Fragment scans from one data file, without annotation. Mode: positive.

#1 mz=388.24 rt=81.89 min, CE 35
118.83 (27)
246.15 (24)
265.43 (25)
275.09 (22)
282.03 (21)
306.40 (21)
330.09 (19)
331.16 (27)
331.92 (28)
335.08 (19)
343.07 (28)
343.92 (63)
345.05 (29)
346.89 (20)
357.11 (26)
360.18 (36)
361.07 (31)
362.06 (67)
362.83 (27)
369.52 (36)
370.17 (81)
371.23 (46)
376.04 (21)
377.12 (53)
377.86 (23)
381.44 (29)
384.94 (22)
387.90 (100)

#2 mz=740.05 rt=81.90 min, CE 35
555.81 (23)
556.73 (28)
575.31 (20)
599.51 (18)
616.17 (100)
623.71 (23)
628.01 (27)
655.63 (22)
663.61 (17)
665.47 (18)
673.56 (19)
677.18 (20)
678.29 (29)
679.87 (17)
694.82 (80)
695.54 (49)
697.65 (33)
720.87 (23)
721.77 (36)
722.58 (35)
723.58 (74)
724.73 (48)
725.56 (24)
726.41 (50)
727.18 (53)
727.94 (72)
729.03 (22)
730.67 (19)

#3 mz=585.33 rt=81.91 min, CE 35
355.26 (11)
360.86 (12)
440.86 (15)
458.62 (14)
465.18 (13)
494.82 (57)
496.94 (22)
498.98 (13)
510.74 (100)
512.85 (12)
513.86 (27)
516.67 (13)
519.06 (12)
522.58 (16)
525.38 (38)
526.27 (27)
528.07 (19)
540.92 (37)
541.71 (15)
542.91 (24)
545.01 (16)
558.37 (16)
566.27 (27)
567.19 (32)
569.92 (48)
572.81 (57)
574.15 (17)
576.35 (30)

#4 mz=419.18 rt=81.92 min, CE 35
160.99 (13)
173.01 (22)
191.04 (41)
216.12 (19)
227.03 (70)
328.92 (17)
329.78 (25)
345.14 (17)
346.87 (21)
348.43 (13)
357.11 (14)
358.49 (13)
360.02 (16)
362.45 (14)
374.02 (13)
375.04 (33)
376.17 (100)
377.25 (20)
377.95 (18)
390.81 (20)
392.51 (17)
395.74 (35)
400.50 (57)
401.37 (85)
402.31 (41)
404.48 (17)
409.97 (24)
412.36 (14)

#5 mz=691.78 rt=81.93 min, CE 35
302.99 (17)
436.43 (16)
478.57 (18)
489.31 (16)
524.45 (22)
568.25 (22)
602.23 (16)
612.81 (23)
618.04 (20)
621.16 (23)
622.02 (19)
624.06 (18)
625.12 (17)
626.57 (16)
627.31 (25)
628.79 (30)
630.06 (22)
631.69 (15)
633.64 (21)
646.66 (49)
648.71 (80)
673.47 (100)
674.39 (95)
675.48 (42)
676.76 (32)
679.01 (40)
679.82 (21)
681.83 (51)

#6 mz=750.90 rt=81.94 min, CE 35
260.24 (15)
315.22 (15)
353.22 (34)
354.19 (23)
371.27 (21)
388.49 (22)
422.29 (23)
440.47 (19)
457.42 (22)
467.33 (45)
468.29 (49)
475.38 (95)
476.34 (14)
485.32 (79)
508.61 (34)
565.36 (57)
566.15 (26)
622.12 (50)
656.88 (16)
661.51 (70)
665.42 (100)
666.05 (51)
732.28 (54)
733.14 (71)
734.36 (34)
735.61 (21)
738.71 (54)
741.83 (17)

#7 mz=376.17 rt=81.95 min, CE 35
246.98 (26)
264.66 (30)
300.34 (21)
302.03 (15)
303.89 (19)
304.91 (20)
312.14 (18)
317.18 (17)
317.99 (15)
319.20 (24)
330.85 (32)
331.94 (100)
332.93 (77)
334.19 (15)
347.60 (15)
348.78 (21)
349.82 (27)
350.59 (27)
351.36 (21)
357.28 (17)
358.01 (32)
361.39 (15)
362.48 (22)
363.83 (29)
366.53 (24)
367.42 (28)
371.61 (18)
372.81 (16)

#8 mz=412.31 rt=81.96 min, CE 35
278.10 (5)
299.67 (3)
303.55 (3)
321.86 (6)
322.94 (8)
338.21 (13)
339.24 (3)
339.99 (7)
349.53 (19)
350.66 (4)
355.02 (5)
355.97 (8)
359.48 (4)
367.82 (100)
368.90 (27)
370.07 (3)
383.94 (5)
385.56 (68)
386.71 (12)
388.81 (4)
393.63 (22)
394.40 (16)
395.26 (35)
397.01 (5)
400.44 (4)
402.56 (9)
403.43 (7)
409.47 (4)

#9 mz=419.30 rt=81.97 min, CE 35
161.07 (11)
191.03 (17)
209.03 (10)
216.03 (24)
227.05 (59)
233.07 (11)
329.01 (13)
329.97 (22)
344.47 (11)
346.80 (23)
349.00 (10)
358.51 (14)
359.30 (16)
362.06 (9)
362.80 (9)
375.03 (26)
376.21 (35)
377.27 (24)
378.08 (12)
390.82 (13)
393.80 (12)
395.25 (15)
395.93 (21)
401.21 (100)
402.18 (45)
403.22 (16)
407.54 (10)
409.81 (14)

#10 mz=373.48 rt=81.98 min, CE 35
226.94 (20)
246.06 (25)
288.82 (32)
298.94 (55)
300.13 (23)
310.96 (20)
312.25 (26)
316.99 (36)
318.21 (29)
328.07 (23)
329.11 (46)
330.09 (24)
331.14 (28)
331.93 (38)
333.05 (26)
344.71 (22)
345.90 (38)
346.86 (23)
350.84 (20)
355.01 (88)
356.12 (51)
361.99 (44)
362.89 (71)
363.82 (44)
364.71 (45)
367.93 (58)
369.96 (28)
373.27 (100)

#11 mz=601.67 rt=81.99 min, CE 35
313.26 (19)
385.22 (26)
406.71 (21)
450.00 (18)
466.37 (27)
473.74 (21)
492.37 (18)
514.87 (18)
519.24 (30)
523.78 (37)
525.19 (31)
527.69 (34)
541.68 (37)
543.29 (18)
544.89 (46)
556.50 (23)
557.16 (30)
558.23 (19)
559.01 (31)
582.18 (40)
583.33 (74)
584.31 (57)
585.52 (42)
586.46 (62)
588.45 (28)
589.15 (25)
591.82 (44)
593.07 (100)

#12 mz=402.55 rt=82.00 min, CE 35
230.02 (7)
234.15 (100)
243.91 (8)
265.95 (27)
270.06 (10)
328.96 (14)
329.88 (12)
331.40 (9)
338.95 (7)
341.02 (10)
344.27 (7)
345.02 (9)
346.04 (14)
347.10 (9)
357.27 (10)
358.02 (12)
359.72 (15)
375.72 (11)
376.65 (13)
378.78 (18)
384.13 (74)
385.24 (38)
387.36 (8)
388.86 (11)
390.78 (10)
392.96 (10)
394.94 (12)
402.58 (51)

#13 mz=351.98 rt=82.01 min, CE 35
239.38 (15)
262.04 (28)
272.92 (14)
275.79 (24)
281.10 (20)
287.66 (27)
295.63 (29)
307.16 (55)
308.03 (85)
309.06 (42)
310.01 (31)
310.94 (23)
323.10 (19)
323.82 (29)
325.96 (22)
327.95 (20)
328.88 (42)
333.19 (73)
334.10 (100)
335.67 (17)
336.79 (21)
340.38 (23)
341.98 (44)
342.73 (47)
347.97 (24)
349.13 (26)
350.01 (14)
352.01 (77)

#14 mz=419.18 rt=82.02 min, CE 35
134.94 (13)
173.06 (15)
191.09 (22)
209.05 (13)
216.02 (19)
227.08 (52)
233.19 (24)
274.91 (11)
329.05 (12)
331.04 (12)
344.36 (14)
346.74 (17)
347.89 (11)
358.08 (12)
359.16 (17)
359.92 (12)
361.13 (11)
373.91 (14)
375.07 (29)
376.21 (84)
377.29 (30)
392.74 (10)
395.73 (22)
400.21 (30)
401.22 (100)
402.38 (42)
409.83 (26)
418.86 (24)

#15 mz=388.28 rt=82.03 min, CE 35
260.25 (26)
274.05 (21)
316.10 (48)
330.08 (31)
343.42 (54)
344.21 (20)
345.01 (40)
346.00 (27)
347.13 (33)
348.28 (19)
359.70 (20)
361.36 (16)
362.07 (24)
362.82 (17)
363.66 (22)
365.01 (17)
367.42 (23)
369.28 (37)
370.24 (55)
371.16 (32)
373.44 (28)
376.50 (16)
377.75 (37)
378.74 (79)
379.94 (21)
383.82 (18)
384.75 (27)
388.03 (100)

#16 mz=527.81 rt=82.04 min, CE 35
353.18 (13)
381.25 (100)
399.56 (12)
408.08 (31)
414.22 (14)
439.57 (13)
453.74 (46)
456.08 (17)
462.96 (25)
463.84 (22)
464.94 (16)
467.95 (19)
469.33 (21)
470.52 (13)
483.18 (25)
484.19 (15)
485.06 (27)
491.80 (14)
501.77 (12)
509.23 (60)
510.35 (71)
511.31 (51)
512.52 (46)
514.53 (17)
516.78 (17)
517.69 (18)
518.46 (18)
519.30 (13)

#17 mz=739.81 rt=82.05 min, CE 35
555.96 (38)
575.48 (17)
588.49 (24)
609.96 (17)
615.86 (100)
627.81 (28)
629.73 (17)
663.50 (28)
672.89 (16)
674.14 (24)
675.19 (23)
676.13 (21)
677.21 (30)
678.44 (30)
694.93 (93)
697.78 (18)
719.43 (39)
720.18 (17)
721.44 (64)
722.52 (24)
723.37 (30)
724.16 (59)
725.12 (51)
726.18 (56)
727.40 (66)
728.40 (71)
729.67 (19)
730.89 (40)

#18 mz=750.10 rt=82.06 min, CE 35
353.15 (12)
450.41 (12)
467.49 (27)
468.43 (22)
475.40 (56)
485.40 (36)
508.37 (25)
565.44 (45)
621.39 (16)
622.29 (19)
661.48 (50)
665.55 (98)
676.15 (14)
679.52 (21)
684.77 (15)
688.29 (14)
689.38 (16)
705.59 (23)
706.94 (23)
731.65 (60)
733.16 (100)
734.02 (20)
734.74 (50)
735.76 (28)
736.89 (28)
738.42 (68)
739.47 (15)
740.51 (29)

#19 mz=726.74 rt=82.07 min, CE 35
240.09 (8)
325.24 (11)
353.24 (22)
371.18 (7)
422.30 (8)
440.35 (8)
450.25 (12)
460.46 (7)
467.27 (24)
468.35 (20)
485.28 (22)
573.52 (12)
575.47 (11)
588.67 (7)
616.07 (100)
634.04 (52)
662.50 (10)
666.67 (8)
681.98 (20)
683.09 (19)
683.91 (31)
708.42 (30)
710.80 (16)
713.33 (39)
714.16 (9)
715.12 (13)
716.73 (8)
717.54 (18)

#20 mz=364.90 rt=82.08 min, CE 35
276.98 (41)
277.91 (27)
291.20 (27)
294.58 (33)
304.22 (24)
306.06 (52)
306.99 (30)
308.19 (23)
308.97 (31)
320.03 (73)
320.82 (92)
322.04 (61)
330.01 (20)
335.92 (18)
337.04 (27)
338.14 (23)
338.91 (40)
340.95 (21)
345.35 (18)
346.32 (93)
347.16 (100)
353.21 (34)
355.08 (19)
355.80 (28)
356.55 (21)
359.23 (19)
362.16 (32)
364.59 (73)

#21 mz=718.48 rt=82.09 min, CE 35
353.32 (21)
467.67 (18)
485.40 (18)
537.50 (18)
566.30 (20)
575.56 (40)
625.94 (19)
629.99 (28)
638.56 (28)
646.55 (30)
647.58 (24)
654.37 (26)
656.56 (27)
659.39 (27)
673.33 (19)
674.22 (23)
674.98 (21)
698.40 (54)
699.06 (42)
700.23 (95)
701.30 (24)
702.04 (65)
703.48 (100)
704.82 (50)
705.83 (27)
706.54 (62)
707.32 (44)
709.23 (68)

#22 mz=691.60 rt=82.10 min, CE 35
215.07 (23)
480.56 (25)
524.45 (25)
568.14 (32)
577.32 (16)
604.51 (16)
611.45 (48)
613.33 (16)
621.06 (19)
624.05 (23)
626.89 (27)
630.77 (23)
631.63 (22)
633.83 (19)
646.76 (29)
648.79 (64)
651.30 (21)
671.64 (39)
673.24 (97)
674.30 (100)
675.59 (50)
676.27 (45)
677.53 (30)
678.54 (98)
679.56 (86)
680.54 (17)
681.88 (29)
682.61 (17)

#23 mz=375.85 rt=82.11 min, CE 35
246.87 (24)
264.78 (19)
302.01 (17)
303.99 (21)
314.80 (15)
315.98 (21)
316.91 (16)
317.99 (14)
319.18 (21)
330.94 (29)
331.90 (100)
332.90 (32)
333.92 (20)
334.81 (14)
347.03 (59)
347.95 (18)
349.04 (30)
349.93 (20)
351.02 (20)
357.06 (67)
358.16 (55)
361.23 (23)
364.25 (35)
365.86 (17)
366.75 (26)
369.74 (19)
373.40 (14)
375.62 (49)

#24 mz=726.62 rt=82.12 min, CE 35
325.27 (10)
353.18 (16)
354.34 (10)
371.03 (10)
422.22 (12)
450.20 (17)
467.19 (16)
468.39 (16)
485.28 (26)
544.20 (13)
573.30 (10)
575.43 (21)
615.97 (100)
633.88 (37)
657.56 (9)
662.10 (21)
665.02 (10)
666.36 (13)
681.38 (9)
682.34 (16)
683.58 (22)
708.33 (24)
710.91 (23)
713.03 (41)
714.14 (29)
715.33 (17)
717.10 (9)
717.93 (16)

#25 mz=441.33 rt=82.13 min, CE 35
287.12 (17)
305.15 (64)
306.13 (20)
336.85 (26)
366.95 (17)
368.12 (45)
381.37 (15)
382.93 (18)
385.70 (65)
396.15 (16)
397.21 (73)
398.12 (24)
399.68 (100)
400.61 (36)
401.39 (47)
403.78 (26)
413.05 (23)
413.92 (29)
414.56 (19)
415.77 (16)
423.16 (69)
423.85 (37)
424.47 (38)
425.58 (15)
426.90 (30)
431.72 (44)
432.44 (23)
439.44 (14)

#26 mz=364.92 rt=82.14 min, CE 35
276.91 (24)
290.86 (16)
292.99 (14)
294.03 (20)
295.88 (11)
300.36 (12)
304.34 (10)
306.18 (24)
307.98 (11)
308.95 (13)
319.48 (14)
320.93 (74)
322.03 (24)
322.96 (26)
326.59 (10)
336.91 (11)
338.79 (26)
339.73 (11)
340.99 (15)
341.84 (14)
346.35 (100)
347.31 (40)
353.63 (19)
354.86 (11)
356.06 (20)
359.34 (13)
361.98 (27)
364.86 (48)

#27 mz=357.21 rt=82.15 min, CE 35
269.03 (43)
282.94 (18)
285.14 (29)
286.94 (91)
289.02 (23)
301.94 (45)
313.11 (86)
314.30 (33)
316.01 (32)
316.85 (23)
328.99 (28)
329.88 (27)
330.92 (42)
331.79 (19)
332.88 (18)
333.98 (36)
334.90 (41)
336.60 (18)
339.09 (100)
340.06 (19)
341.55 (30)
342.48 (41)
345.17 (52)
346.83 (25)
347.97 (59)
352.88 (48)
354.21 (44)
357.47 (46)

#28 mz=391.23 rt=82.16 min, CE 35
300.92 (17)
316.90 (23)
318.97 (43)
319.80 (44)
320.98 (18)
332.97 (26)
337.44 (19)
339.88 (18)
346.99 (100)
347.98 (71)
349.06 (17)
349.82 (27)
362.95 (40)
364.53 (24)
365.65 (77)
367.88 (23)
370.23 (21)
372.34 (54)
373.23 (85)
374.15 (25)
376.82 (26)
378.78 (18)
379.67 (19)
380.57 (27)
381.95 (48)
382.91 (27)
385.61 (38)
390.86 (52)

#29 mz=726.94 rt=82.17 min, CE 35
315.17 (8)
325.18 (9)
353.33 (17)
354.37 (8)
422.44 (10)
440.45 (9)
450.30 (13)
460.44 (9)
467.31 (23)
468.30 (17)
485.30 (24)
573.37 (9)
575.45 (44)
588.51 (10)
616.18 (100)
633.94 (48)
634.78 (8)
662.33 (15)
666.51 (8)
682.60 (16)
683.80 (26)
707.31 (17)
709.02 (12)
711.07 (10)
713.29 (44)
714.37 (12)
715.19 (14)
717.76 (31)

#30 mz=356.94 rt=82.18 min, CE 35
228.01 (11)
268.00 (11)
269.02 (12)
283.22 (16)
285.18 (27)
286.05 (35)
287.03 (33)
298.00 (8)
300.06 (12)
300.98 (11)
312.04 (12)
313.04 (23)
314.03 (13)
314.89 (11)
328.94 (12)
330.10 (10)
330.99 (10)
333.80 (24)
338.09 (58)
339.16 (49)
344.67 (17)
345.41 (15)
346.77 (13)
347.72 (13)
348.89 (10)
354.04 (22)
355.05 (13)
356.60 (100)

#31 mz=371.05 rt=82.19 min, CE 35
244.97 (14)
283.74 (25)
297.30 (21)
298.95 (20)
301.78 (18)
302.89 (16)
307.15 (25)
308.54 (13)
311.23 (14)
315.01 (15)
316.11 (22)
326.94 (53)
328.07 (24)
329.09 (13)
329.82 (15)
343.01 (28)
344.13 (15)
345.03 (29)
347.86 (38)
352.07 (58)
353.15 (65)
359.06 (14)
361.90 (26)
362.71 (14)
364.65 (14)
365.46 (26)
368.44 (27)
370.67 (100)

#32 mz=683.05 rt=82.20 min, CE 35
386.22 (18)
570.08 (15)
572.26 (17)
573.84 (14)
592.87 (18)
608.99 (31)
609.84 (19)
610.95 (33)
611.92 (24)
617.12 (19)
619.00 (22)
619.98 (25)
621.06 (20)
621.70 (18)
622.45 (16)
623.83 (15)
638.56 (31)
639.81 (68)
663.62 (23)
664.28 (53)
665.54 (53)
666.53 (31)
667.29 (63)
668.15 (49)
669.05 (19)
670.30 (73)
671.08 (29)
673.42 (100)

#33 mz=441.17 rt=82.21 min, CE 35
287.13 (11)
305.28 (18)
326.42 (16)
351.06 (23)
353.63 (21)
364.65 (13)
367.94 (41)
369.08 (15)
376.95 (12)
379.90 (15)
385.83 (46)
396.88 (59)
397.84 (30)
399.86 (41)
400.76 (18)
401.68 (26)
403.94 (18)
412.44 (27)
413.50 (25)
415.69 (20)
416.96 (22)
421.54 (42)
423.17 (100)
430.25 (14)
431.78 (65)
433.14 (24)
434.69 (17)
441.53 (12)

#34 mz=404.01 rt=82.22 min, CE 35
234.12 (26)
275.29 (29)
276.69 (31)
281.10 (22)
288.26 (38)
314.05 (23)
332.02 (43)
340.19 (18)
343.25 (32)
345.12 (26)
346.32 (23)
347.78 (26)
359.28 (39)
360.16 (27)
360.95 (81)
363.09 (35)
375.27 (23)
377.52 (26)
378.75 (31)
380.18 (23)
385.12 (99)
386.16 (100)
388.35 (21)
389.07 (23)
394.71 (41)
395.92 (30)
402.39 (18)
403.69 (90)

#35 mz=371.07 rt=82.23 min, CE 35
278.90 (11)
285.15 (14)
296.09 (13)
296.96 (13)
299.00 (17)
299.78 (12)
300.98 (18)
301.78 (12)
315.00 (28)
325.56 (13)
326.78 (57)
328.15 (27)
330.10 (16)
334.87 (16)
343.93 (14)
344.77 (36)
347.84 (23)
350.11 (12)
351.60 (24)
352.44 (50)
353.14 (63)
355.21 (20)
359.32 (26)
361.01 (25)
361.91 (16)
365.39 (58)
368.21 (24)
370.70 (100)

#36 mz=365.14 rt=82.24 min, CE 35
276.83 (38)
277.78 (28)
285.11 (20)
291.03 (32)
293.28 (18)
294.47 (42)
296.71 (23)
307.15 (20)
310.00 (31)
319.94 (35)
320.96 (74)
321.87 (70)
322.82 (34)
323.95 (20)
337.19 (52)
338.00 (35)
338.85 (44)
339.86 (18)
340.88 (24)
341.86 (18)
346.41 (39)
347.17 (100)
348.06 (19)
352.76 (21)
353.46 (34)
355.17 (21)
362.05 (31)
364.99 (44)

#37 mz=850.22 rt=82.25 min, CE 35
261.21 (19)
469.32 (31)
511.56 (29)
520.12 (21)
521.48 (17)
525.48 (45)
642.43 (27)
668.41 (19)
680.76 (39)
714.31 (19)
717.43 (21)
738.64 (26)
759.03 (23)
763.51 (37)
777.23 (39)
785.49 (31)
786.17 (18)
791.45 (24)
806.34 (53)
807.91 (19)
829.55 (69)
830.87 (100)
831.58 (26)
832.79 (87)
833.44 (18)
834.10 (27)
834.85 (97)
837.01 (90)

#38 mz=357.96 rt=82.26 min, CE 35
214.96 (11)
247.95 (9)
267.92 (8)
285.86 (16)
286.92 (35)
287.77 (10)
293.60 (8)
295.31 (10)
299.08 (15)
300.21 (14)
313.17 (18)
314.13 (24)
315.16 (12)
315.97 (9)
316.84 (15)
329.75 (15)
331.95 (15)
334.61 (34)
337.89 (16)
339.19 (43)
340.12 (40)
342.82 (8)
346.10 (18)
347.74 (13)
349.50 (25)
352.22 (17)
355.08 (32)
357.81 (100)

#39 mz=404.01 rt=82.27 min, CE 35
234.07 (25)
234.96 (16)
244.90 (18)
267.25 (12)
288.17 (30)
290.49 (12)
318.12 (16)
329.10 (15)
331.85 (57)
340.25 (14)
348.17 (14)
359.09 (25)
360.22 (35)
361.06 (59)
376.81 (20)
377.67 (19)
378.83 (24)
379.99 (25)
385.25 (100)
386.13 (82)
387.15 (15)
390.84 (17)
392.90 (24)
393.75 (20)
394.91 (66)
395.66 (16)
401.58 (21)
404.04 (47)

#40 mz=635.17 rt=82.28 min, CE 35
249.16 (93)
250.00 (10)
277.02 (79)
288.18 (66)
289.28 (8)
334.18 (42)
395.21 (11)
401.40 (42)
402.38 (11)
447.14 (13)
452.35 (9)
468.77 (10)
469.38 (90)
470.38 (16)
496.47 (14)
497.13 (98)
498.28 (19)
508.23 (15)
511.39 (11)
512.46 (11)
529.50 (71)
553.04 (29)
558.24 (9)
565.35 (55)
566.34 (13)
617.00 (100)
618.51 (10)
625.64 (63)

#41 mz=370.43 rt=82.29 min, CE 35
249.90 (23)
251.99 (19)
283.10 (21)
296.88 (19)
310.07 (46)
312.17 (22)
315.43 (25)
325.92 (53)
327.00 (64)
327.94 (41)
329.13 (36)
336.60 (18)
338.50 (23)
342.09 (19)
346.13 (42)
346.94 (26)
351.61 (26)
352.27 (83)
353.17 (57)
354.11 (20)
356.71 (26)
361.15 (32)
362.49 (57)
363.76 (37)
365.19 (25)
366.34 (23)
367.74 (38)
370.80 (100)

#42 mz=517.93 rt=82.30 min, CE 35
271.03 (11)
289.32 (12)
340.63 (11)
351.44 (11)
400.93 (11)
424.76 (11)
427.98 (19)
440.71 (17)
443.17 (25)
445.28 (13)
445.98 (22)
452.06 (12)
453.92 (17)
456.10 (39)
457.16 (20)
458.13 (19)
461.49 (39)
462.71 (11)
473.87 (13)
474.96 (36)
499.26 (100)
500.30 (78)
501.07 (14)
502.31 (68)
506.66 (11)
508.32 (39)
510.01 (20)
517.88 (40)

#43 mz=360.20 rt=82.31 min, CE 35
285.49 (17)
286.13 (26)
286.86 (17)
288.13 (19)
296.22 (18)
303.55 (38)
305.39 (20)
311.26 (26)
315.33 (20)
316.09 (72)
316.97 (46)
319.93 (49)
331.66 (17)
332.89 (24)
333.76 (24)
334.66 (23)
336.72 (18)
337.88 (44)
341.47 (17)
342.16 (33)
343.26 (22)
348.09 (17)
349.05 (24)
350.12 (35)
351.07 (33)
354.85 (22)
355.65 (25)
359.83 (100)

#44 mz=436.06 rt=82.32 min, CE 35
330.06 (21)
331.92 (24)
345.87 (50)
346.99 (66)
348.07 (15)
349.19 (32)
358.36 (15)
362.08 (33)
363.18 (44)
364.83 (16)
377.01 (29)
380.03 (24)
382.65 (18)
386.70 (16)
391.70 (72)
392.96 (26)
393.80 (23)
394.82 (21)
400.58 (19)
410.08 (35)
414.13 (16)
417.45 (35)
418.32 (100)
420.51 (22)
424.14 (38)
426.78 (83)
427.77 (20)
436.13 (65)

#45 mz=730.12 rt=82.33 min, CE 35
359.32 (19)
425.92 (17)
468.28 (21)
482.31 (22)
496.54 (35)
529.57 (23)
547.07 (22)
553.91 (23)
560.97 (84)
568.58 (17)
589.59 (32)
593.74 (18)
599.31 (22)
603.38 (18)
610.75 (46)
622.30 (69)
623.18 (19)
636.31 (30)
642.23 (21)
664.55 (17)
684.73 (40)
711.00 (60)
711.73 (64)
712.64 (22)
714.37 (19)
716.56 (22)
717.72 (100)
718.66 (36)

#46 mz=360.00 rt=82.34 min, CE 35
283.39 (18)
285.08 (16)
286.01 (14)
286.95 (21)
287.88 (23)
299.79 (20)
302.10 (24)
303.38 (27)
304.24 (17)
315.97 (45)
317.07 (49)
318.39 (17)
319.08 (17)
331.97 (32)
334.13 (29)
334.90 (25)
335.89 (15)
336.79 (26)
337.89 (25)
341.19 (60)
342.14 (61)
346.59 (17)
348.34 (41)
350.48 (39)
351.38 (23)
354.12 (17)
357.18 (26)
359.90 (100)

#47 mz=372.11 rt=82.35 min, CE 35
283.80 (15)
297.84 (16)
302.40 (13)
306.10 (15)
307.30 (16)
311.82 (12)
314.14 (15)
326.31 (13)
327.33 (19)
328.18 (30)
329.00 (13)
329.89 (17)
331.11 (12)
345.06 (20)
345.85 (15)
346.91 (18)
347.80 (14)
348.86 (24)
350.00 (19)
353.30 (43)
354.28 (35)
357.16 (38)
360.46 (29)
362.79 (100)
365.79 (26)
366.64 (29)
369.19 (16)
372.04 (91)

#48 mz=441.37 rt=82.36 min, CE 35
265.02 (14)
287.02 (14)
288.12 (15)
305.14 (62)
306.02 (22)
313.99 (15)
334.64 (13)
367.96 (31)
381.57 (17)
383.64 (19)
384.76 (12)
385.92 (56)
396.90 (37)
398.08 (33)
399.10 (22)
400.10 (57)
401.09 (29)
403.78 (29)
413.70 (12)
414.38 (19)
415.75 (15)
417.14 (10)
421.75 (18)
423.06 (100)
424.15 (59)
426.24 (11)
430.22 (13)
431.83 (24)

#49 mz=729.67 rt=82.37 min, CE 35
288.26 (19)
359.34 (18)
457.44 (10)
474.54 (9)
482.48 (9)
496.48 (14)
521.44 (14)
528.37 (13)
529.47 (10)
553.80 (10)
560.96 (23)
585.40 (19)
586.43 (9)
589.31 (11)
603.47 (20)
610.63 (19)
621.98 (52)
622.66 (33)
642.26 (11)
646.29 (10)
684.16 (51)
685.34 (16)
710.84 (30)
711.71 (49)
713.76 (14)
716.31 (15)
717.20 (24)
717.85 (100)

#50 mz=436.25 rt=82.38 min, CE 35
299.84 (20)
309.17 (24)
318.63 (23)
321.37 (21)
331.88 (30)
345.72 (83)
347.03 (100)
350.40 (22)
363.91 (48)
366.98 (34)
372.45 (45)
374.46 (23)
376.32 (47)
377.06 (30)
378.27 (61)
380.00 (20)
391.79 (52)
393.04 (32)
395.08 (28)
400.21 (31)
410.31 (36)
415.52 (25)
417.15 (41)
418.16 (90)
419.10 (58)
423.81 (37)
424.97 (43)
426.99 (60)

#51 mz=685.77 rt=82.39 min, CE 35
341.13 (9)
356.14 (24)
358.72 (25)
359.72 (39)
429.14 (49)
430.16 (100)
515.54 (12)
536.61 (12)
558.36 (12)
596.34 (11)
597.17 (12)
614.27 (17)
620.92 (12)
621.96 (10)
625.04 (26)
641.32 (11)
642.12 (17)
666.82 (17)
667.60 (23)
668.42 (29)
669.67 (33)
670.89 (26)
672.42 (18)
673.28 (35)
673.92 (15)
674.63 (16)
676.14 (53)
677.15 (13)
